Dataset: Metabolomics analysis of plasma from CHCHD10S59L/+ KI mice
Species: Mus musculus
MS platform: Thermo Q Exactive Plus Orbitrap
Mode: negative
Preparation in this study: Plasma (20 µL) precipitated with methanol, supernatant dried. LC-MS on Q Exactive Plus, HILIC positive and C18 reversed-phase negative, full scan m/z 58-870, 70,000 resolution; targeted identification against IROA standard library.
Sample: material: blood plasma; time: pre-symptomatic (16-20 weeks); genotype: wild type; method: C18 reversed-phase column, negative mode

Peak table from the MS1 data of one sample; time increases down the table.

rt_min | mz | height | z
8.37 | 198.113 | 7.9e5 | 1
8.37 | 385.102 | 2.6e5 | 1
8.38 | 228.124 | 3.3e5 | 1
8.39 | 173.926 | 2.5e5 | -
8.42 | 186.077 | 1.5e5 | -
8.43 | 315.049 | 4.6e5 | 1
8.43 | 351.070 | 1.5e5 | -
8.44 | 117.918 | 3.9e5 | -
8.44 | 163.039 | 1.9e5 | -
8.45 | 138.019 | 9.3e5 | 1
8.45 | 818.855 | 4.0e5 | 2
8.46 | 215.092 | 3.9e5 | 1
8.47 | 177.956 | 2.6e5 | -
8.47 | 180.972 | 3.3e5 | -
8.49 | 242.944 | 6.4e5 | -
8.49 | 158.978 | 3.5e5 | -
8.49 | 310.932 | 2.3e5 | -
8.49 | 237.086 | 2.0e5 | 1
8.50 | 135.044 | 2.8e5 | -
8.51 | 118.926 | 3.4e5 | -
8.52 | 260.054 | 7.0e5 | 1
8.52 | 184.915 | 1.7e5 | -
8.53 | 117.918 | 3.5e5 | -
8.53 | 203.092 | 6.4e5 | -
8.54 | 245.013 | 2.1e5 | -
8.54 | 225.113 | 2.1e5 | -
8.54 | 231.087 | 1.6e5 | -
8.54 | 118.926 | 3.3e5 | -
8.54 | 160.976 | 2.7e5 | -
8.55 | 240.085 | 6.2e5 | -
8.55 | 426.191 | 7.5e5 | 1
8.55 | 130.086 | 6.1e5 | 1
8.55 | 219.030 | 1.8e5 | -
8.56 | 117.918 | 3.9e5 | -
8.56 | 192.928 | 2.0e5 | -
8.56 | 247.119 | 1.8e5 | -
8.57 | 243.135 | 2.3e5 | 1
8.57 | 205.062 | 1.7e5 | -
8.57 | 242.104 | 4.1e5 | -
8.57 | 187.097 | 3.4e5 | 1
8.57 | 248.961 | 3.3e5 | -
8.58 | 240.052 | 4.4e5 | -
8.58 | 283.130 | 4.0e5 | 1
8.59 | 240.124 | 2.5e5 | 1
8.59 | 383.193 | 2.0e5 | 1
8.60 | 466.185 | 1.6e5 | 1
8.60 | 289.093 | 1.7e5 | -
8.60 | 429.083 | 1.7e5 | -
8.61 | 288.146 | 3.6e5 | 1
8.61 | 258.146 | 2.3e5 | -
8.62 | 226.108 | 8.4e5 | -
8.62 | 299.065 | 2.1e5 | -
8.62 | 399.118 | 1.6e5 | -
8.63 | 182.093 | 2.2e5 | -
8.63 | 604.320 | 3.9e5 | -
8.63 | 118.932 | 2.2e5 | -
8.63 | 472.152 | 6.4e5 | -
8.63 | 168.102 | 5.9e5 | -
8.63 | 411.191 | 4.1e5 | -
8.63 | 378.139 | 3.7e5 | -
8.63 | 614.273 | 2.2e5 | -
8.63 | 186.444 | 2.0e5 | -
8.63 | 128.949 | 1.9e5 | -
8.63 | 185.912 | 1.9e5 | -
8.63 | 300.094 | 1.8e5 | -
8.64 | 456.158 | 9.0e5 | 1
8.64 | 217.072 | 6.7e5 | -
8.64 | 525.175 | 4.1e5 | -
8.64 | 319.981 | 4.1e5 | -
8.64 | 659.273 | 4.0e5 | -
8.64 | 117.018 | 2.9e5 | -
8.64 | 616.276 | 2.7e5 | -
8.64 | 456.201 | 2.6e5 | -
8.64 | 257.151 | 2.5e5 | -
8.64 | 278.117 | 1.9e5 | -
8.64 | 215.009 | 1.8e5 | -
8.64 | 306.072 | 1.8e5 | -
8.64 | 179.034 | 1.5e5 | -
8.64 | 518.157 | 8.1e5 | 1
8.64 | 270.075 | 7.6e5 | -
8.64 | 224.087 | 7.5e5 | -
8.64 | 305.013 | 5.6e5 | -
8.64 | 488.227 | 3.5e5 | -
8.64 | 271.092 | 2.9e5 | -
8.64 | 232.119 | 2.7e5 | -
8.64 | 613.267 | 2.7e5 | -
8.64 | 666.291 | 2.5e5 | -
8.64 | 418.199 | 2.5e5 | -
8.64 | 540.139 | 2.2e5 | -
8.64 | 413.170 | 2.1e5 | -
8.64 | 302.034 | 2.1e5 | -
8.64 | 504.179 | 2.0e5 | -
8.64 | 440.181 | 1.9e5 | -
8.64 | 58.004 | 1.9e5 | -
8.64 | 672.307 | 1.9e5 | -
8.64 | 303.042 | 1.7e5 | -
8.64 | 141.018 | 1.5e5 | -
8.65 | 270.067 | 1.0e6 | -
8.65 | 114.933 | 7.2e5 | -
8.65 | 126.099 | 5.9e5 | -
8.65 | 321.978 | 5.4e5 | -
8.65 | 598.303 | 5.1e5 | 1
8.65 | 284.045 | 4.6e5 | -
8.65 | 531.192 | 4.0e5 | -
8.65 | 323.976 | 3.0e5 | -
8.65 | 200.129 | 2.4e5 | -
8.65 | 586.146 | 2.4e5 | -
8.65 | 307.010 | 2.3e5 | -
8.65 | 332.044 | 2.3e5 | -
8.65 | 186.314 | 2.1e5 | -
8.65 | 122.024 | 2.0e5 | -
8.65 | 345.110 | 2.0e5 | -
8.65 | 475.160 | 1.7e5 | -
8.65 | 479.178 | 1.7e5 | -
8.65 | 169.086 | 5.4e5 | -
8.65 | 232.081 | 4.4e5 | -
8.65 | 326.032 | 3.3e5 | -
8.65 | 171.946 | 2.9e5 | -
8.65 | 473.157 | 2.6e5 | -
8.65 | 123.080 | 2.2e5 | -
8.65 | 349.047 | 1.5e5 | -
8.66 | 453.176 | 3.4e5 | -
8.66 | 271.131 | 2.6e5 | -
8.66 | 338.063 | 1.8e5 | -
8.66 | 59.984 | 1.6e5 | -
8.66 | 165.055 | 6.8e5 | -
8.66 | 363.063 | 6.2e5 | -
8.66 | 118.926 | 4.3e5 | -
8.66 | 180.066 | 3.8e5 | -
8.66 | 458.191 | 2.8e5 | -
8.66 | 242.997 | 2.2e5 | -
8.66 | 334.045 | 2.1e5 | -
8.66 | 378.045 | 2.0e5 | -
8.66 | 373.048 | 1.9e5 | -
8.66 | 317.057 | 1.8e5 | -
8.66 | 272.054 | 1.8e5 | -
8.67 | 312.060 | 2.8e5 | -
8.67 | 298.128 | 2.8e5 | -
8.67 | 399.024 | 2.2e5 | -
8.67 | 315.157 | 2.1e5 | -
8.67 | 274.130 | 1.8e5 | -
8.67 | 61.987 | 4.5e5 | -
8.67 | 111.019 | 2.5e5 | -
8.67 | 116.049 | 2.1e5 | -
8.67 | 367.013 | 2.0e5 | -
8.67 | 384.059 | 5.2e5 | -
8.67 | 390.077 | 4.3e5 | -
8.67 | 276.083 | 2.8e5 | -
8.67 | 285.990 | 1.6e5 | -
8.68 | 119.034 | 7.5e5 | -
8.68 | 258.992 | 4.9e5 | -
8.68 | 315.042 | 3.8e5 | -
8.68 | 405.144 | 2.2e5 | -
8.68 | 332.040 | 1.9e5 | -
8.68 | 357.204 | 1.7e5 | -
8.68 | 243.135 | 2.0e5 | -
8.68 | 233.106 | 1.9e5 | -
8.68 | 100.932 | 1.8e5 | -
8.69 | 160.040 | 5.2e5 | -
8.69 | 186.047 | 2.5e5 | -
8.69 | 275.024 | 2.0e5 | -
8.69 | 246.039 | 2.1e5 | -
8.70 | 282.096 | 2.8e5 | -
8.70 | 276.091 | 1.5e5 | -
8.71 | 198.936 | 1.9e5 | -
8.71 | 612.188 | 2.8e5 | -
8.72 | 170.833 | 2.4e5 | -
8.72 | 136.871 | 1.7e5 | -
8.72 | 153.055 | 2.8e5 | -
8.72 | 231.087 | 1.7e5 | -
8.72 | 612.690 | 1.7e5 | -
8.73 | 227.092 | 4.6e5 | -
8.73 | 201.889 | 1.6e5 | -
8.74 | 117.918 | 5.4e5 | -
8.74 | 302.071 | 2.8e5 | 1
8.74 | 168.836 | 1.7e5 | -
8.74 | 113.925 | 8.9e5 | -
8.74 | 224.106 | 1.8e5 | -
8.74 | 298.128 | 1.8e5 | -
8.74 | 178.977 | 1.7e5 | -
8.74 | 170.118 | 1.7e5 | -
8.75 | 240.124 | 7.4e5 | 1
8.75 | 248.151 | 7.3e5 | -
8.75 | 103.919 | 6.2e5 | -
8.75 | 118.926 | 3.6e5 | -
8.75 | 220.061 | 2.7e5 | 1
8.75 | 211.918 | 2.6e5 | -
8.75 | 238.122 | 4.5e5 | 1
8.75 | 223.181 | 4.3e5 | -
8.75 | 132.081 | 1.5e5 | -
8.76 | 333.120 | 3.8e5 | 1
8.76 | 177.956 | 2.7e5 | -
8.76 | 225.897 | 2.4e5 | -
8.76 | 240.085 | 5.2e5 | 1
8.76 | 125.023 | 1.8e5 | -
8.76 | 233.931 | 1.6e5 | -
8.77 | 196.010 | 3.6e5 | -
8.77 | 239.903 | 2.6e5 | -
8.78 | 300.157 | 3.6e5 | 1
8.78 | 287.114 | 3.0e5 | -
8.79 | 454.239 | 2.0e5 | 1
8.79 | 494.178 | 6.2e5 | 1
8.81 | 314.173 | 2.6e5 | -
8.81 | 197.043 | 9.6e5 | -
8.81 | 120.044 | 4.4e5 | -
8.81 | 258.146 | 4.4e5 | 1
8.81 | 266.995 | 4.3e5 | 1
8.81 | 248.117 | 2.9e5 | -
8.81 | 232.023 | 2.2e5 | -
8.81 | 315.107 | 2.0e5 | -
8.82 | 196.134 | 2.5e5 | -
8.82 | 259.014 | 2.5e5 | -
8.82 | 313.152 | 2.4e5 | -
8.82 | 116.049 | 3.0e5 | -
8.82 | 188.035 | 1.9e5 | -
8.83 | 173.925 | 2.0e5 | -
8.83 | 313.081 | 1.9e5 | -
8.84 | 273.008 | 5.5e5 | -
8.84 | 294.096 | 3.3e5 | 1
8.84 | 274.070 | 2.2e5 | -
8.85 | 255.088 | 1.8e5 | -
8.85 | 201.113 | 9.4e5 | 1
8.86 | 144.923 | 1.0e6 | -
8.86 | 184.097 | 7.8e5 | 1
8.86 | 118.926 | 3.5e5 | -
8.86 | 124.006 | 2.0e5 | -
8.86 | 454.186 | 3.2e5 | 1
8.86 | 427.219 | 1.8e5 | 1
8.87 | 457.205 | 3.1e5 | 1
8.88 | 244.119 | 3.6e5 | 1
8.88 | 474.212 | 2.8e5 | 1
8.88 | 211.097 | 2.1e5 | -
8.88 | 207.066 | 5.2e5 | 1
8.88 | 227.092 | 4.3e5 | 1
8.88 | 584.285 | 2.5e5 | 1
8.89 | 556.215 | 2.9e5 | 1
8.89 | 231.040 | 1.9e5 | -
8.89 | 258.038 | 1.6e5 | -
8.90 | 112.084 | 2.7e5 | -
8.90 | 211.038 | 6.4e5 | 1
8.90 | 304.026 | 4.3e5 | 1
8.90 | 275.008 | 1.8e5 | -
8.90 | 616.311 | 1.7e5 | -
8.90 | 241.057 | 1.6e5 | -
8.90 | 269.103 | 1.5e5 | -
8.90 | 144.923 | 9.5e5 | -
8.90 | 109.065 | 3.7e5 | -
8.90 | 407.100 | 2.8e5 | 1
8.90 | 385.992 | 2.2e5 | 1
8.90 | 245.103 | 1.6e5 | -
8.91 | 391.136 | 8.9e5 | 1
8.91 | 318.005 | 8.5e5 | 1
8.91 | 129.091 | 4.5e5 | -
8.91 | 400.083 | 3.4e5 | 1
8.91 | 294.989 | 2.6e5 | -
8.91 | 325.022 | 5.5e5 | 1
8.91 | 331.039 | 4.5e5 | 1
8.91 | 413.118 | 3.3e5 | -
8.91 | 290.010 | 2.5e5 | -
8.91 | 381.107 | 2.4e5 | 1
8.91 | 130.086 | 1.9e5 | -
8.91 | 334.982 | 1.5e5 | -
8.92 | 240.085 | 8.6e5 | 1
8.92 | 385.118 | 3.3e5 | -
8.92 | 253.023 | 2.9e5 | -
8.92 | 216.099 | 1.5e5 | -
8.92 | 118.926 | 3.0e5 | -
8.92 | 341.209 | 1.6e5 | -
8.93 | 256.119 | 2.0e5 | -
8.93 | 393.010 | 1.8e5 | -
8.93 | 307.140 | 1.8e5 | -
8.93 | 301.130 | 1.6e5 | -
8.94 | 100.932 | 2.3e5 | -
8.94 | 201.076 | 2.8e5 | -
8.95 | 118.926 | 3.2e5 | -
8.95 | 243.124 | 2.5e5 | -
8.95 | 339.193 | 2.5e5 | 1
8.96 | 274.070 | 4.6e5 | 1
8.96 | 325.177 | 3.0e5 | 1
8.97 | 299.114 | 1.8e5 | -
8.98 | 184.097 | 1.0e6 | 1
8.98 | 229.108 | 8.5e5 | -
8.98 | 349.178 | 1.5e5 | -
8.99 | 258.135 | 6.9e5 | 1
8.99 | 199.097 | 3.2e5 | -
8.99 | 252.086 | 1.9e5 | -
8.99 | 118.926 | 3.2e5 | -
8.99 | 250.084 | 2.4e5 | -
9.00 | 217.108 | 4.9e5 | 1
9.01 | 226.108 | 7.5e5 | 1
9.01 | 482.217 | 3.7e5 | 1
9.01 | 225.074 | 2.4e5 | -
9.01 | 228.124 | 2.2e5 | -
9.01 | 115.075 | 3.7e5 | -
9.02 | 387.214 | 2.6e5 | 1
9.02 | 519.356 | 1.5e5 | 1
9.04 | 118.926 | 3.3e5 | -
9.07 | 257.094 | 3.4e5 | 1
9.08 | 304.188 | 2.3e5 | -
9.08 | 240.028 | 2.6e5 | -
9.08 | 174.055 | 6.1e5 | -
9.08 | 190.050 | 4.7e5 | 1
9.08 | 259.014 | 2.5e5 | -
9.09 | 218.046 | 2.2e5 | -
9.09 | 197.043 | 9.7e5 | 1
9.10 | 151.039 | 7.8e5 | 1
9.10 | 239.054 | 2.4e5 | -
9.10 | 275.104 | 1.7e5 | -
9.10 | 255.088 | 1.5e5 | -
9.11 | 127.075 | 8.4e5 | 1
9.11 | 118.926 | 3.2e5 | -
9.11 | 512.227 | 1.6e5 | -
9.12 | 194.045 | 2.7e5 | -
9.12 | 242.140 | 5.0e5 | 1
9.12 | 159.102 | 4.3e5 | -
9.12 | 383.219 | 2.7e5 | 1
9.12 | 281.115 | 2.6e5 | 1
9.13 | 231.124 | 1.9e5 | -
9.13 | 468.201 | 1.7e5 | -
9.14 | 230.140 | 2.5e5 | 1
9.14 | 145.086 | 2.0e5 | -
9.14 | 261.135 | 1.6e5 | -
9.15 | 218.082 | 7.1e5 | 1
9.15 | 118.926 | 3.2e5 | -
9.16 | 373.177 | 1.6e5 | 1
9.16 | 348.139 | 1.6e5 | -
9.16 | 369.117 | 2.1e5 | -
9.16 | 273.008 | 1.9e5 | -
9.17 | 347.136 | 9.3e5 | -
9.17 | 371.902 | 1.6e5 | -
9.18 | 118.926 | 3.4e5 | -
9.18 | 361.191 | 4.2e5 | 1
9.18 | 457.166 | 2.7e5 | 1
9.19 | 272.055 | 2.2e5 | -
9.19 | 398.230 | 4.2e5 | 1
9.19 | 163.076 | 1.7e5 | -
9.20 | 490.239 | 3.2e5 | 1
9.20 | 212.129 | 3.1e5 | 1
9.20 | 576.185 | 2.3e5 | 1
9.21 | 283.167 | 5.9e5 | 1
9.21 | 224.129 | 3.5e5 | -
9.21 | 444.233 | 3.4e5 | 1
9.21 | 236.093 | 9.3e5 | 1
9.21 | 359.219 | 1.6e5 | -
9.22 | 228.124 | 1.1e6 | 1
9.22 | 581.338 | 1.7e5 | -
9.22 | 438.190 | 1.6e5 | 1
9.22 | 183.066 | 4.3e5 | -
9.22 | 210.150 | 2.0e5 | -
9.22 | 322.128 | 1.8e5 | -
9.25 | 229.108 | 5.0e5 | 1
9.26 | 201.113 | 5.8e5 | 1
9.26 | 468.201 | 2.1e5 | 1
9.26 | 273.135 | 1.6e5 | -
9.26 | 357.204 | 7.3e5 | 1
9.26 | 242.140 | 5.5e5 | 1
9.26 | 198.150 | 3.1e5 | 1
9.26 | 347.175 | 1.5e5 | -
9.27 | 257.103 | 8.9e5 | 1
9.27 | 279.085 | 1.7e5 | -
9.27 | 244.119 | 2.1e5 | -
9.28 | 173.926 | 2.5e5 | -
9.29 | 227.092 | 8.5e5 | 1
9.30 | 179.034 | 1.9e5 | -
9.30 | 229.119 | 3.7e5 | -
9.31 | 118.926 | 3.3e5 | -
9.31 | 307.134 | 2.5e5 | 1
9.31 | 251.102 | 2.5e5 | -
9.31 | 245.103 | 5.1e5 | 1
9.31 | 423.213 | 1.5e5 | -
9.31 | 261.135 | 4.4e5 | 1
9.31 | 485.281 | 1.6e5 | 1
9.33 | 130.086 | 2.1e5 | -
9.33 | 203.129 | 1.5e5 | -
9.33 | 216.124 | 1.5e5 | -
9.34 | 245.151 | 5.2e5 | -
9.35 | 238.072 | 1.1e6 | -
9.35 | 117.918 | 4.7e5 | -
9.36 | 263.091 | 8.6e5 | 1
9.36 | 331.078 | 1.7e5 | -
9.36 | 331.098 | 3.0e5 | 1
9.37 | 417.120 | 7.5e5 | 1
9.37 | 118.926 | 2.9e5 | -
9.37 | 480.201 | 6.3e5 | 1
9.37 | 117.918 | 5.2e5 | -
9.37 | 308.112 | 4.3e5 | -
9.38 | 254.067 | 3.0e5 | -
9.38 | 421.197 | 1.7e5 | -
9.39 | 167.035 | 2.5e5 | -
9.39 | 327.193 | 2.0e5 | -
9.40 | 383.220 | 1.8e5 | 1
9.40 | 256.156 | 1.7e5 | -
9.40 | 239.090 | 2.6e5 | -
9.42 | 252.124 | 2.6e5 | 1
9.42 | 171.102 | 2.2e5 | -
9.43 | 373.235 | 2.7e5 | 1
9.43 | 257.101 | 5.2e5 | 1
9.44 | 305.101 | 1.6e5 | -
9.44 | 283.119 | 7.0e5 | 1
9.44 | 369.204 | 6.3e5 | 1
